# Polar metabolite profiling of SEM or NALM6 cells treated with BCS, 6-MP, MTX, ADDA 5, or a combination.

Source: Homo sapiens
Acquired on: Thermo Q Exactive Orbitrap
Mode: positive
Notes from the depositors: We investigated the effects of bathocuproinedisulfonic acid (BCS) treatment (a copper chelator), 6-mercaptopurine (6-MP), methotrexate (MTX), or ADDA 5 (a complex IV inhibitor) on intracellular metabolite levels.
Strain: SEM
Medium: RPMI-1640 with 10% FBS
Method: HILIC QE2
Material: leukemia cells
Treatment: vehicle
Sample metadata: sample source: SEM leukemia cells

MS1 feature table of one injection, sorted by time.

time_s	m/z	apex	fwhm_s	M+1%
505	104.071	1.0e6	75	-
505	381.053	7.9e5	13	-
505	332.061	6.0e5	16	-
505	192.041	5.3e5	23	-
505	241.082	5.0e5	31	-
505	349.087	3.4e5	23	-
505	290.098	3.1e5	32	-
505	374.119	2.9e5	50	-
505	194.085	2.8e5	103	-
505	550.115	2.7e5	9	-
505	327.081	2.1e5	16	-
505	192.062	2.0e5	13	-
507	397.074	4.3e5	13	-
507	275.135	3.0e5	16	-
507	312.082	2.2e5	13	-
507	195.061	2.2e5	7	-
507	321.129	2.1e5	34	-
507	513.119	1.8e5	12	-
507	160.024	1.7e5	16	-
507	452.103	1.4e5	12	-
508	140.034	7.4e5	23	-
508	335.108	4.2e5	32	-
508	357.081	3.8e5	13	-
508	381.038	3.7e5	13	-
508	349.076	3.5e5	13	-
508	364.098	2.6e5	10	-
508	338.108	2.5e5	15	-
508	124.039	2.3e5	86	-
508	242.114	2.2e5	22	-
508	193.048	2.2e5	22	-
508	402.114	1.9e5	26	-
508	214.083	1.9e5	18	-
508	563.111	1.8e5	9	-
508	178.123	1.7e5	19	-
510	261.071	9.3e5	26	-
510	291.082	4.5e5	25	-
510	345.104	4.5e5	12	-
510	356.108	4.4e5	38	-
510	378.103	3.6e5	48	-
510	346.124	3.2e5	23	-
